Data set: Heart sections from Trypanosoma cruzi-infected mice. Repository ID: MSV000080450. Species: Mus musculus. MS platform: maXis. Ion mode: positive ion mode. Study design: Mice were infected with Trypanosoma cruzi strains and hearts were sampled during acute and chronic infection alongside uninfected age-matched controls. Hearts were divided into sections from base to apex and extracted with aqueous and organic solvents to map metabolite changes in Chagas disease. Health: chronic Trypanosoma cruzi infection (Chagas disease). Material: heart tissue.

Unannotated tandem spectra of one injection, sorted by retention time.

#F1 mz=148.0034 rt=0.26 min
84.043: 100%
84.081: 63%
130.085: 15%
130.048: 15%
131.093: 7%
85.048: 6%
85.029: 5%
86.046: 4%

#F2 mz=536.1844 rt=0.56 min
136.061: 100%
137.045: 49%
268.105: 22%

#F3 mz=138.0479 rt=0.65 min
110.035: 100%
119.034: 70%
138.049: 42%
82.040: 28%
94.039: 24%
92.025: 19%
109.050: 6%
111.030: 5%

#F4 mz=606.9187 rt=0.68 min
136.060: 100%
137.045: 17%
164.059: 12%
313.060: 11%
348.855: 11%
135.052: 10%
285.890: 9%
97.029: 7%
329.838: 7%
330.850: 7%
408.925: 7%
384.941: 6%
560.908: 6%
390.905: 5%
99.047: 5%
347.858: 5%
312.048: 5%
315.955: 5%

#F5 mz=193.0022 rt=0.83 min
136.061: 100%
123.966: 19%
102.974: 15%
110.070: 12%
118.968: 12%
183.020: 11%
138.053: 11%
91.053: 11%
135.900: 9%
181.037: 8%
80.992: 8%
175.112: 7%
110.959: 6%
84.958: 6%
164.984: 6%

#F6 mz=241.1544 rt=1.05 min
241.155: 100%
163.137: 12%
129.101: 11%
99.043: 10%
97.090: 9%
190.952: 9%
188.925: 9%
110.076: 9%
146.013: 9%
196.095: 9%
168.080: 9%
98.003: 8%
181.082: 8%
112.036: 7%
136.923: 7%

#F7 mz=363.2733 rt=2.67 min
171.012: 100%
155.018: 42%
137.006: 17%
153.002: 14%
251.147: 10%
84.077: 10%
156.995: 9%
172.986: 7%
172.013: 7%
138.009: 7%
85.065: 7%
109.067: 6%
139.017: 6%
93.038: 6%
105.043: 6%
109.099: 6%
153.996: 6%
81.068: 5%

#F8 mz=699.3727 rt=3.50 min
184.073: 100%
86.096: 28%
124.999: 21%
439.340: 11%

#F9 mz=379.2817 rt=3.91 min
379.279: 100%
184.072: 32%
202.015: 19%
135.110: 18%
120.082: 17%
80.048: 15%
186.079: 15%
264.263: 15%
76.955: 12%
181.080: 12%
261.201: 10%
92.055: 10%
278.202: 10%
117.067: 9%
236.153: 9%
340.149: 8%
306.128: 7%
204.041: 5%

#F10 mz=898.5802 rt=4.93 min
184.073: 100%
86.096: 16%
124.999: 12%
185.077: 7%

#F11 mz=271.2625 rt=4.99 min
271.265: 100%
81.067: 18%
97.065: 12%
79.055: 11%
100.065: 11%
83.087: 9%
80.059: 9%
110.087: 9%
167.001: 9%
109.101: 8%
210.929: 8%
136.103: 7%
169.075: 7%
173.153: 7%
242.979: 7%
136.119: 5%
131.059: 5%

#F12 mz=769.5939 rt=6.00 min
184.072: 100%
86.096: 20%
124.999: 19%
185.076: 7%
625.513: 4%

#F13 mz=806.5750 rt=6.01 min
184.073: 100%
86.096: 23%
124.999: 18%
185.076: 5%

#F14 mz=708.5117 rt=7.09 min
495.264: 100%
327.079: 97%
383.145: 62%
439.202: 56%
551.327: 41%
440.206: 33%
607.400: 33%
663.458: 28%
184.073: 26%
608.388: 20%
384.143: 18%
147.115: 18%
664.456: 17%
496.271: 16%
552.336: 15%
708.512: 12%
251.045: 12%
497.283: 11%

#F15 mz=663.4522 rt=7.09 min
495.268: 100%
327.078: 78%
439.202: 78%
383.139: 65%
328.080: 28%
440.201: 27%
608.405: 26%
607.395: 24%
551.322: 23%
496.271: 18%
552.339: 17%
251.040: 16%
91.053: 15%
384.148: 13%
184.075: 10%
264.273: 10%
307.112: 10%
648.636: 9%

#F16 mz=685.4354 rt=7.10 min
685.439: 100%
495.263: 29%
327.082: 15%
255.196: 11%
440.198: 10%
81.071: 10%
117.095: 10%
328.095: 9%
86.094: 9%
262.259: 8%
207.170: 8%
307.112: 8%
495.821: 7%
552.338: 7%
496.279: 6%
551.326: 6%
439.207: 6%
609.401: 5%

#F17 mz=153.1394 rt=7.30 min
153.141: 100%
122.076: 12%
98.084: 11%

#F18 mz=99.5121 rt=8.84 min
97.007: 100%
92.949: 32%
97.998: 29%
94.942: 23%

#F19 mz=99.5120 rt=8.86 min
97.009: 100%
88.004: 65%
92.948: 15%
95.004: 10%
98.012: 10%
94.942: 6%
96.935: 6%

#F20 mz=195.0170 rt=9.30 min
84.080: 100%
107.049: 26%
135.044: 22%
84.962: 11%
186.145: 10%
131.003: 9%
170.972: 8%
130.084: 8%
98.062: 8%
121.080: 8%
154.958: 8%
188.928: 8%
103.956: 7%
118.964: 7%
128.946: 6%
93.022: 6%
111.980: 6%
136.927: 5%

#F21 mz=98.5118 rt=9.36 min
96.008: 100%
84.003: 84%
90.947: 61%
87.003: 27%
74.999: 19%
88.003: 18%
94.956: 15%
94.945: 14%

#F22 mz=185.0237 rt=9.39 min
117.981: 100%
84.958: 54%
116.972: 52%
111.969: 31%
126.966: 30%
132.980: 23%
151.028: 22%
158.960: 20%
118.969: 20%
86.093: 18%
93.064: 18%
153.952: 17%
99.080: 16%
162.954: 16%
158.013: 16%
108.958: 15%
118.940: 15%
132.956: 15%

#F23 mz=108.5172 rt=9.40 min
96.010: 100%
95.011: 58%
87.005: 34%
93.007: 26%
94.011: 24%
103.995: 17%
90.945: 16%
88.005: 15%
102.955: 13%
79.944: 12%
89.951: 10%
98.946: 10%

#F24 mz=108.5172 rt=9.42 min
96.009: 100%
87.005: 55%
95.009: 27%
84.003: 15%
94.012: 9%
104.018: 9%
85.004: 8%
93.007: 8%
86.005: 5%
106.963: 4%

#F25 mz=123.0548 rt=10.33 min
123.056: 100%
80.049: 74%
96.044: 28%
78.033: 8%
106.028: 5%
81.051: 5%
82.055: 3%
